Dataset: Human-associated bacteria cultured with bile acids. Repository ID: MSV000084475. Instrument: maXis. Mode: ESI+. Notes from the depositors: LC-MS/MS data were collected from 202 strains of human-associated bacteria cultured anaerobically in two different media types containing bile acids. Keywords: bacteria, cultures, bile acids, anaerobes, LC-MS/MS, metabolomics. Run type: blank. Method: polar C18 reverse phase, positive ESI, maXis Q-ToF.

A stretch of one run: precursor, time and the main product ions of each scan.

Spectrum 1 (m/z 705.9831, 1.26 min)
mz,intensity
644.009,100
484.828,15
622.026,12
705.980,11
569.234,11
283.922,11
83.060,10
585.943,10
547.791,9
685.974,9
646.013,8
391.944,8
657.977,8
84.912,8
444.743,8
556.881,8
559.219,7
630.735,7
565.757,7
102.969,6
586.792,6
539.772,6
598.908,6
602.996,6
503.002,6
569.784,6
414.705,5
561.994,5
575.724,5
627.682,5

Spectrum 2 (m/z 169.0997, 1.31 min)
mz,intensity
84.959,100
130.012,15
143.999,13
80.945,12
112.996,11
138.952,10
140.957,10
151.112,9
102.013,9
105.037,8
130.995,7
134.942,6
169.097,5
82.052,5

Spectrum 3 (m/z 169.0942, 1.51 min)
mz,intensity
84.960,100
86.954,11
78.996,8
86.098,7
157.950,7
116.963,6
144.995,6
148.017,6
90.948,5
102.970,5
114.947,5
136.040,5
156.973,5
128.056,5
143.998,5
116.932,4

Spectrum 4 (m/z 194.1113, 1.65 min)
mz,intensity
107.047,100
135.043,99
139.029,12
151.117,11
81.943,10
97.068,9
92.054,9
116.929,9
116.965,8
169.135,8
85.945,7
98.061,7
122.022,7
168.948,6
162.125,6
100.930,5
98.950,4

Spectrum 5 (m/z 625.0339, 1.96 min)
mz,intensity
622.028,100
623.031,18
540.005,11
477.989,6
393.972,5
558.019,4
475.995,3
455.989,2
413.975,2
331.953,2
415.973,2
541.005,2
352.941,1
289.943,1
290.928,1

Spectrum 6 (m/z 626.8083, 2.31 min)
mz,intensity
624.033,100
623.031,58
542.006,18
475.993,16
541.012,15
625.028,14
559.010,12
169.169,11
322.957,11
394.972,10
396.986,9
267.953,9
385.275,9
560.030,9
370.217,9
367.252,9
240.104,8
354.939,8
416.963,8
402.835,8
459.988,8
229.978,8
498.835,8
288.993,7
274.929,7
331.944,7
538.846,7
227.027,7
406.909,7
297.943,7
395.963,7
477.005,7
333.964,6
478.001,6
408.806,6
355.963,6

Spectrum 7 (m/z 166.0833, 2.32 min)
mz,intensity
84.959,100
120.078,14
102.971,13
82.943,12
103.008,11
81.047,11
131.956,8
142.992,8
125.989,8
98.974,7
94.037,7
140.946,6
117.935,6
151.062,6
124.084,6
126.951,6
118.911,5

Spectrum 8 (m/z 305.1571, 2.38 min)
mz,intensity
305.157,100
198.924,11
175.024,9
218.108,8
303.140,8
84.044,6
169.966,6
228.967,6
280.944,6
145.073,6
262.879,6
218.946,6
271.968,6
127.948,6
202.929,6
188.910,5
97.991,5
253.939,5
257.125,5
111.057,5
84.959,5
219.144,5
86.092,5
241.888,5
184.927,5
213.052,4
252.949,4
131.081,4
245.898,4
247.296,4
216.826,4
242.063,4
156.097,4
263.905,4
282.952,3

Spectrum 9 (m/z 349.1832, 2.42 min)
mz,intensity
349.180,100
140.922,11
194.032,10
218.893,10
266.931,9
297.896,9
317.892,9
295.022,9
318.009,9
270.947,8
111.092,8
170.858,8
129.105,8
251.154,8
269.033,8
333.957,8
130.098,8
189.032,8
247.939,8
304.886,8
325.205,8
165.002,7
229.049,7
303.014,7
310.867,7
311.002,7
140.983,7
234.025,7
186.922,7
188.917,7
228.912,7
84.961,7
203.037,7
207.056,7
305.061,7
132.880,6

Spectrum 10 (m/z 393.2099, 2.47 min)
mz,intensity
393.208,100
261.927,11
84.959,9
119.050,9
324.964,9
106.902,9
302.064,9
317.912,9
215.119,8
101.950,8
245.914,8
248.928,8
303.075,8
373.893,8
88.037,8
241.945,8
306.986,8
312.849,8
130.075,7
279.836,7
249.048,7
275.878,7
127.036,6
166.016,6
375.188,6
187.037,6
354.163,6
99.090,6
198.994,6
220.957,6
327.152,5
166.119,5
227.022,5
322.874,5
352.818,5
353.220,5

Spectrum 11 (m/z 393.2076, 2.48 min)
mz,intensity
393.208,100
212.062,14
252.150,13
84.956,12
270.931,12
216.924,11
233.871,11
277.139,11
274.133,10
318.994,10
214.867,10
120.975,9
355.169,9
366.007,9
243.864,9
318.924,9
106.067,8
349.904,8
291.074,8
331.117,8
155.116,7
232.924,7
158.991,7
203.013,7
317.994,7
312.903,6
230.880,6
256.939,6
256.907,5
308.993,5
300.225,5
110.081,5

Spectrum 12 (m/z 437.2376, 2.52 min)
mz,intensity
437.234,100
306.882,13
188.918,12
255.031,12
241.964,10
282.128,9
343.801,8
358.994,8
306.973,8
263.013,8
230.941,7
112.086,7
153.062,7
225.001,7
248.912,7
430.696,7
199.962,7
85.063,7
326.976,7
318.150,6
290.991,6
214.919,6
278.993,6
282.018,6
346.954,6
418.914,5
420.200,5
206.927,5
266.891,5
254.940,5
389.225,5
253.168,5
352.875,5
242.154,4
338.907,4
340.938,4

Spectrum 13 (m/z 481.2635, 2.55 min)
mz,intensity
481.263,100
377.045,17
239.989,13
241.154,13
219.909,12
240.228,12
240.136,12
152.965,11
250.985,11
258.923,11
278.065,11
311.181,11
168.933,10
195.066,10
404.039,10
434.989,10
123.040,9
318.855,9
180.144,9
201.004,9
211.102,9
215.122,9
263.047,9
421.056,9
258.878,8
283.006,8
370.978,8
374.213,8
373.826,7
365.818,7
271.950,6
342.836,5
458.903,5

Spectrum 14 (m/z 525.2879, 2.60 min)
mz,intensity
525.289,100
460.868,15
384.943,13
456.666,13
342.915,12
362.873,12
120.084,11
281.957,10
480.232,10
253.076,10
86.096,10
382.763,9
173.047,9
372.853,9
322.898,8
366.866,8
151.051,8
184.032,8
400.959,8
184.135,8
290.917,8
391.890,8
496.730,7
202.986,7
392.886,6
492.863,6
523.255,5
263.809,5
370.799,5
376.965,5
380.973,5

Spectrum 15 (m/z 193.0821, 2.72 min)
mz,intensity
135.045,100
107.049,59
97.992,14
179.969,12
76.969,11
134.926,8
108.056,8
118.981,8
131.998,8
176.146,7
107.960,7
140.950,7
188.005,7
84.961,7
90.904,6
92.058,5

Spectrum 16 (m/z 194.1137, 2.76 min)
mz,intensity
135.043,100
107.048,69
77.039,14
194.117,12
108.050,12
137.070,10
151.075,9
105.069,9
84.059,8
127.970,8
177.957,7
120.078,7
103.055,6
146.973,6
188.919,6
146.947,6
136.045,5
178.976,5

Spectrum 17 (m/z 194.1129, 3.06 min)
mz,intensity
135.044,100
107.049,64
136.048,18
91.056,11
150.976,8
161.961,6
138.026,6
149.044,5
79.054,5
124.110,5
106.036,5
178.930,4
83.049,4
98.972,4
146.965,4
100.073,4
104.998,4
109.088,4
85.963,4
133.065,3
135.929,3
154.986,3
121.074,3
154.015,3
125.858,3
153.107,3
108.056,3
135.005,3
108.958,3

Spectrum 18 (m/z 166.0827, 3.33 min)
mz,intensity
84.960,100
102.970,21
120.080,19
146.066,12
121.031,11
116.965,10
134.011,8
82.944,8
93.071,7
120.980,7
122.017,6
121.086,5
85.943,5
116.929,5
126.056,4
122.085,4
79.053,4
125.985,4

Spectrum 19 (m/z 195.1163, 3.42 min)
mz,intensity
135.043,100
107.048,76
136.044,17
108.052,15
124.114,9
134.012,8
125.056,8
77.037,7
115.959,6
134.078,6
136.897,5
84.958,5
191.064,4
136.918,3
170.964,3

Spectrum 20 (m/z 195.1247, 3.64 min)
mz,intensity
107.049,100
135.044,83
136.045,14
98.061,13
135.001,7
170.957,7
108.051,7
97.990,6
127.934,6
120.077,5
132.925,4
174.937,4
154.074,4

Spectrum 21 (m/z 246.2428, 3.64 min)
mz,intensity
246.240,100
106.086,47
228.227,23
88.075,17
148.075,11
244.207,10
136.011,10
102.057,8
160.923,8
200.066,8
103.093,7
182.059,7
146.059,4
203.151,4

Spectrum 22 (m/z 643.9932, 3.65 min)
mz,intensity
602.016,100
250.051,82
340.841,80
456.961,72
304.909,65
362.918,65
603.021,65
243.018,63
435.198,62
242.109,57
552.811,57
90.977,55
617.324,55
143.081,52
216.920,52
477.053,51
574.869,51
404.908,49
422.825,49
639.482,49
347.150,48
451.505,48
622.037,48
597.373,46
183.150,45
415.749,45
524.796,45
486.840,43
493.120,43
508.064,42
597.176,42
467.853,34
568.825,34
546.745,32
427.449,31

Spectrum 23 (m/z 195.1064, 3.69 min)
mz,intensity
135.044,100
107.048,85
136.045,20
91.056,16
136.924,9
133.966,8
141.020,8
178.032,8
84.081,7
83.048,7
148.051,6
191.960,6
166.982,6
169.134,6
171.960,5

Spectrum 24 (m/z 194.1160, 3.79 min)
mz,intensity
135.045,100
107.050,51
194.118,20
136.046,16
151.932,15
91.051,12
121.989,10
107.084,9
98.061,9
169.134,8
132.992,8
133.060,8
145.033,7
153.137,7
139.010,7
125.939,7
105.069,6
142.016,5

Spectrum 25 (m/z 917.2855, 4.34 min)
mz,intensity
296.255,100
297.254,19
136.072,14
120.083,11
138.058,10
212.105,10
226.950,9
110.071,9
408.881,9
230.122,8
200.950,8
307.103,8
228.168,8
186.088,7
636.574,7
121.080,6
718.008,6
345.135,6
520.289,6
543.211,6
391.247,6
552.804,6
775.854,6
280.156,6
609.804,6
231.171,6
300.130,6
430.878,6
222.112,6
223.099,6
199.105,5
400.849,5
656.680,5
655.344,5
229.129,5
555.342,5

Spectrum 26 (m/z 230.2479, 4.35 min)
mz,intensity
230.251,100
84.961,23
127.033,20
228.122,11
188.969,10
185.932,10
146.069,9
113.052,9
176.980,8
170.868,8
213.237,8
216.967,8
183.057,8
212.241,8
124.088,7
155.160,6
88.953,5

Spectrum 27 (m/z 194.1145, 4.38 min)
mz,intensity
135.043,100
107.049,60
77.037,15
107.139,6
184.781,5
149.962,5
98.974,5
146.049,5
98.055,5
105.026,5
171.082,5
132.057,4
134.945,4
117.035,4
85.946,3
135.019,3

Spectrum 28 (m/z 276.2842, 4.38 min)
mz,intensity
274.275,100
256.264,15
106.086,12
88.075,8
230.247,4
102.090,4
257.266,3
85.101,3
91.057,3
104.070,2
103.094,2
123.932,1
195.000,1
83.085,1
134.924,1
194.929,1
86.059,1
193.027,1
84.962,1

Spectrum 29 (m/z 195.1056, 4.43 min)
mz,intensity
135.043,100
107.048,33
84.960,14
122.996,10
174.972,10
122.076,9
107.142,7
108.081,7
91.053,6
175.972,6
136.050,5
135.171,4

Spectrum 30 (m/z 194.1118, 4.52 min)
mz,intensity
135.043,100
107.049,45
105.070,15
174.969,8
137.048,7
84.959,6
122.129,6
114.917,6

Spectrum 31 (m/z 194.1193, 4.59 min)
mz,intensity
135.044,100
107.049,60
84.958,14
136.048,11
126.048,9
129.946,8
79.016,7
111.057,7
132.031,6
89.038,6
106.073,5
135.087,5
99.897,5
150.054,5

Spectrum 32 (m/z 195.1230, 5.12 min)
mz,intensity
135.043,100
107.047,52
140.969,14
155.081,9
160.029,8
95.082,7
147.032,7
84.955,6
136.049,6
179.091,6
108.043,6
131.046,5
151.129,5
98.985,4

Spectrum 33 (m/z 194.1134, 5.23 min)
mz,intensity
135.044,100
107.048,44
194.115,13
112.947,8
84.959,8
110.062,6
150.116,6
136.046,6
135.094,5
109.950,5
121.062,5
137.138,5
161.984,5
192.171,5
133.063,4
178.935,4
137.094,3

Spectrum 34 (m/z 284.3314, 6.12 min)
mz,intensity
284.335,100
200.098,13
238.170,13
213.237,12
99.066,12
141.896,11
222.913,11
200.141,10
102.055,9
186.219,9
80.941,8
113.058,7
212.001,5

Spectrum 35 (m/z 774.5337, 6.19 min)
mz,intensity
437.195,100
226.955,34
438.196,33
128.951,13
158.967,12
294.932,11
362.929,11
438.358,10
570.753,9
104.109,9
327.038,7
430.834,7
442.179,7
232.910,6
724.802,6
361.320,6
370.887,6
289.171,6
432.891,6
184.076,5
436.871,5
440.221,5
438.156,5
614.818,5
599.129,5
396.826,5
527.697,5
269.968,5
404.988,5
409.102,5
731.075,5
746.696,5
218.919,5
284.846,5
439.178,5
588.045,5

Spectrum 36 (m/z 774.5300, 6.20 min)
mz,intensity
437.195,100
438.196,27
158.964,14
378.915,13
226.950,11
128.954,10
184.078,9
228.934,7
123.081,7
368.877,7
336.928,6
257.146,6
528.895,6
752.393,5
90.975,5
295.937,5
452.861,5
516.779,5
442.073,5
634.956,5
653.062,4
647.524,4
283.207,4
490.321,4
216.940,4
288.149,4
432.818,4
439.153,4
498.710,4
362.919,4
200.952,3
300.850,3
670.960,3
174.949,3
437.139,3
706.946,3

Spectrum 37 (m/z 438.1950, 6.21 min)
mz,intensity
371.211,100
217.097,85
142.960,77
336.167,65
260.936,63
349.170,60
435.325,60
216.921,58
392.242,50
158.974,47

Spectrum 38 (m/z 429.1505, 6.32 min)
mz,intensity
90.976,100
158.965,21
184.892,15
311.291,14
242.922,11
91.980,10
311.129,9
182.895,8
123.115,8
179.071,8
237.179,7
226.946,7
143.083,7
312.292,6
185.155,6
287.101,6
135.083,6
252.962,6
361.162,6
375.410,6
372.207,5
100.876,5
302.896,5
333.116,5
333.072,5
220.023,4
156.986,4
119.083,4

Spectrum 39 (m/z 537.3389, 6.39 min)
mz,intensity
537.336,100
200.957,25
331.168,5
265.925,4
517.359,4
156.065,4
343.129,4
251.192,4
401.227,4
128.951,4
217.867,4
336.918,4
346.800,4
305.149,3
268.944,3
421.845,3
132.990,3
287.144,3
196.182,3
361.127,3
371.865,3
256.269,3
387.802,3
322.169,3
283.272,3
425.207,3
440.883,2
210.010,2
300.999,2

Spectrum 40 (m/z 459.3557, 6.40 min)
mz,intensity
459.360,100
184.888,13
149.093,8
412.058,8
264.930,8
325.984,7
105.062,6
200.151,6
90.975,6
279.114,6
120.985,6
219.137,6
194.932,5
200.951,5
278.209,4
375.259,4
453.069,4
445.301,4
254.115,3
